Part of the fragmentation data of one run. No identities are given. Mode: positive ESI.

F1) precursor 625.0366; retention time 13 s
477.9898 5
540.0065 12
622.0291 100
623.0320 19

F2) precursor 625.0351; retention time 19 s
477.9908 5
540.0071 12
622.0290 100
623.0320 18

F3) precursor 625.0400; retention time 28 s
477.9906 5
540.0073 12
622.0289 100
623.0320 19

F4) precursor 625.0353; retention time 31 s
477.9906 5
540.0064 12
622.0289 100
623.0311 18

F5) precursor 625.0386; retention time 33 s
477.9900 5
540.0069 12
622.0288 100
623.0319 19

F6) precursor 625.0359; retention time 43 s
477.9907 4
540.0068 13
558.0168 4
622.0290 100
623.0321 18

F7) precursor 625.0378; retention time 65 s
477.9902 5
540.0065 12
558.0169 4
622.0286 100
623.0316 19

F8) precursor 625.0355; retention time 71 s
477.9899 4
540.0068 12
622.0287 100
623.0314 20

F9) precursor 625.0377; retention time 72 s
477.9906 5
540.0060 12
622.0286 100
623.0318 19

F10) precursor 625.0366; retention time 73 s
477.9899 4
540.0060 11
622.0288 100
623.0314 19

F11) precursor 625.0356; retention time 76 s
477.9891 5
540.0065 13
622.0287 100
623.0319 19

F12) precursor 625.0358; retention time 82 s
477.9908 4
540.0067 12
622.0287 100
623.0313 19

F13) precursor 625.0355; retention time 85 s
477.9905 5
540.0058 11
622.0288 100
623.0313 19

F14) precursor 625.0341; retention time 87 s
477.9906 5
540.0067 12
558.0171 4
622.0287 100
623.0311 19

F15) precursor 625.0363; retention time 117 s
477.9901 5
540.0068 12
558.0180 4
622.0287 100
623.0317 19

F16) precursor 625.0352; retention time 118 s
477.9901 5
540.0069 12
622.0288 100
623.0316 19

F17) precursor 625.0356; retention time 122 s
477.9901 5
540.0065 12
622.0285 100
623.0312 19

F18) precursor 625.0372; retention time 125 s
477.9905 5
540.0063 11
622.0287 100
623.0319 19

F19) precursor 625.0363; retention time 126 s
477.9906 5
540.0066 12
622.0288 100
623.0313 19

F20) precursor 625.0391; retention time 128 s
477.9901 4
540.0068 12
622.0289 100
623.0320 19

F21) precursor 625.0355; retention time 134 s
477.9900 5
540.0068 12
558.0165 4
622.0287 100
623.0314 18

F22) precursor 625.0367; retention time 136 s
477.9907 4
540.0065 11
622.0287 100
623.0316 19

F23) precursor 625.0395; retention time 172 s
477.9911 5
540.0065 12
622.0284 100
623.0315 19

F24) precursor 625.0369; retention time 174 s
477.9903 5
540.0062 12
622.0283 100
623.0316 20

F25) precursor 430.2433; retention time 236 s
84.0823 8
102.0951 5
115.0396 12
123.1187 16
159.0664 24
209.0786 8
216.1244 100
217.1291 6
223.0939 5
242.1490 5
283.1199 4
430.2433 16

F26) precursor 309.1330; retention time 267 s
92.0509 12
108.0461 53
123.0812 4
154.0631 15
156.0127 36
156.0780 100
173.0610 9
181.0891 4
218.0250 8
230.0815 6
245.1071 7
249.1100 5
307.1531 7

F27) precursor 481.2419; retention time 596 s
123.0427 36
179.0701 21
181.0849 22
193.0865 24
195.1016 20
221.1153 19
223.0987 22
224.1189 47
225.1247 27
237.1120 35
251.1261 21
293.1375 25
295.1539 29
479.2846 100

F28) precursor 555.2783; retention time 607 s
123.0429 100
137.0575 64
179.0708 33
181.0848 63
193.0857 31
197.0802 60
209.0801 40
237.1102 58
251.1258 35
253.1056 50
267.1208 35
295.1145 28
311.1488 46
553.2950 30

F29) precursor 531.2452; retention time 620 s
123.0435 90
137.0579 46
181.0840 27
193.0858 26
195.1002 30
197.0795 47
209.0803 29
211.0968 27
237.1116 34
255.1206 37
267.1189 24
271.1154 32
529.3832 27
529.4576 100

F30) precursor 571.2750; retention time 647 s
123.0424 100
137.0597 50
181.0863 37
195.0997 38
197.0797 39
209.0791 61
211.0975 31
221.1126 29
223.0947 33
237.1124 47
253.1055 47
311.1478 32
329.1581 37
569.4865 37

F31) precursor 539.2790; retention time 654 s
123.0423 42
123.0805 25
179.0686 20
181.0857 24
209.0798 19
237.1115 33
251.1273 18
279.1225 19
281.2961 21
282.2811 100
283.2850 18
295.1152 18
295.1537 25
299.3075 23

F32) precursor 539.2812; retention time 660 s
123.0435 43
123.0810 19
179.0694 15
181.0836 20
193.0859 23
195.1005 19
209.0790 24
237.1108 28
279.1208 16
282.2816 100
295.1151 20
295.1521 30
299.3057 17
537.2560 22

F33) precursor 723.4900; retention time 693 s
439.2053 22
495.2674 100
496.2706 33
497.2761 6
551.3293 94
552.3323 35
553.3373 6
607.3916 80
608.3954 28
609.3969 7
663.4522 53
664.4581 27
685.4351 47
686.4387 15

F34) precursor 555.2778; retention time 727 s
123.0427 100
137.0583 39
177.0891 36
181.0860 58
193.0845 40
195.0997 58
197.0787 41
209.0808 50
237.1124 77
251.1278 43
267.1237 36
295.1152 48
295.1532 44
311.1475 58

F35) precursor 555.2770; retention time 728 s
123.0429 100
137.0580 48
181.0838 56
193.0864 45
195.1016 46
197.0812 41
209.0796 41
223.0965 36
235.1310 37
237.1125 77
251.1259 53
295.1182 52
295.1502 43
311.1488 37

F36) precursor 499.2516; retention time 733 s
123.0434 100
137.0598 39
163.0750 31
177.0871 33
179.0691 44
181.0845 54
193.0849 45
195.1003 58
197.0795 67
209.0795 36
223.0951 34
237.1106 82
253.1058 37
295.1536 38

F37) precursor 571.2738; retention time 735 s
123.0428 100
137.0578 46
181.0842 47
195.1000 45
197.0797 60
209.0786 56
237.1105 50
253.1065 28
255.1214 30
267.1227 30
295.1547 32
311.1488 40
327.1421 31
329.1572 52

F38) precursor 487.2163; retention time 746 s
123.0427 95
137.0579 46
179.0694 23
181.0848 41
195.0995 20
197.0817 33
207.1018 17
209.0798 100
221.1141 21
223.0960 29
237.1121 25
255.1228 19
267.1243 33
283.1169 19

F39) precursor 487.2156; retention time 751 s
123.0427 86
137.0582 54
179.0684 23
181.0848 39
193.0849 21
195.0999 27
197.0793 39
207.1025 19
209.0799 100
223.0958 41
237.1112 44
255.1223 26
267.1230 22
283.1158 19

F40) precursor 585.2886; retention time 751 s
123.0426 100
137.0586 47
179.0691 26
195.0992 26
197.0795 31
209.0797 51
237.1109 33
251.1270 29
267.1250 29
283.1154 27
311.1485 36
323.1465 48
325.1661 26
329.1584 37

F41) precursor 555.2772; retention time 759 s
123.0430 100
137.0591 40
179.0693 31
181.0850 34
193.0844 39
195.0996 36
197.0815 35
209.0797 29
223.0964 30
237.1125 55
251.1271 28
253.1073 26
295.1161 27
311.1474 36

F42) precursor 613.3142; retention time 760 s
123.0422 100
137.0587 63
179.0694 46
181.0849 52
193.0854 52
195.0988 58
197.0797 49
209.0794 72
223.0944 52
237.1104 61
295.1546 47
311.1462 79
323.1495 67
329.1570 60

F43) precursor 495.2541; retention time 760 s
123.0434 100
137.0591 38
177.0877 28
179.0685 43
193.0851 45
195.0998 35
197.0793 40
209.0802 39
221.1155 29
237.1104 44
251.1253 33
267.1226 31
493.2293 39
495.2546 39

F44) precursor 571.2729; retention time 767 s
123.0427 100
137.0591 43
179.0699 39
181.0843 49
195.0996 42
197.0786 67
209.0803 41
237.1107 67
251.1266 36
253.1059 30
255.1221 32
295.1531 48
311.1494 44
329.1608 29

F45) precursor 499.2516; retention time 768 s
123.0428 100
137.0581 40
179.0681 39
181.0847 75
195.0990 54
197.0804 83
209.0789 60
223.0948 55
235.1311 42
237.1098 75
255.1221 41
267.1215 42
295.1531 48
309.1679 39

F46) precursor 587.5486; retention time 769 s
123.0419 10
137.0588 4
181.0850 7
195.0993 4
197.0805 6
209.0806 7
223.0964 5
237.1114 4
253.1050 3
267.1235 4
323.1478 4
329.1571 5
341.1573 4
587.5486 100

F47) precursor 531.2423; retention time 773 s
123.0425 100
137.0588 57
179.0690 37
181.0843 40
193.0846 34
195.1019 29
197.0797 71
209.0784 34
211.0947 31
237.1107 48
255.1218 33
267.1212 27
529.2610 27
529.4548 30

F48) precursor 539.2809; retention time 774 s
123.0427 100
179.0683 42
181.0844 49
195.0991 35
197.0805 35
209.0800 49
221.1154 40
235.1306 49
237.1122 73
251.1271 55
279.1203 32
295.1172 37
295.1526 36
537.2548 40

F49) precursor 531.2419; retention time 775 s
123.0430 100
137.0580 39
179.0676 28
181.0844 39
193.0832 24
195.1021 26
197.0797 46
209.0786 24
211.0952 25
237.1133 36
255.1190 28
271.1175 33
529.2623 24
529.4597 29

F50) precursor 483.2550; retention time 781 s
123.0428 100
137.0588 43
179.0687 40
181.0849 51
193.0843 36
195.1004 57
197.0791 41
209.0807 96
223.0955 38
235.1313 47
237.1107 78
279.1226 33
295.1533 40
481.2696 37

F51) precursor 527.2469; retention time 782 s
123.0430 93
137.0586 36
179.0689 32
181.0845 56
195.0998 46
197.0795 44
209.0806 100
223.0965 47
235.1320 30
237.1107 40
253.1047 30
265.1073 33
267.1201 45
283.1163 32

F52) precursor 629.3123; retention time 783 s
123.0433 100
137.0584 59
179.0686 45
181.0856 42
195.1013 35
197.0798 86
209.0801 72
223.0959 45
237.1128 51
311.1467 44
323.1473 44
325.1602 41
329.1593 46
341.1585 42

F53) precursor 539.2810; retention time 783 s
123.0427 100
179.0703 45
181.0851 57
193.0842 40
195.0997 55
209.0803 55
221.1162 43
223.0940 46
237.1119 75
267.1205 42
282.2806 69
295.1519 66
311.1483 40
539.2798 41

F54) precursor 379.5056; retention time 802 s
74.9327 14
113.9655 13
115.9614 100
117.9605 16
133.9710 37
156.8910 10
157.0198 10
172.9902 15
229.9260 14
245.9419 11
247.9335 13
287.9518 11
311.9574 12
373.9658 10

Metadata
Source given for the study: food metagenome
Acquired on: maXis
Sample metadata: method: C18 reverse phase UHPLC, ESI positive, Bruker maXis impact HD
Title: GFOP - Food - Beverage - Data set 1
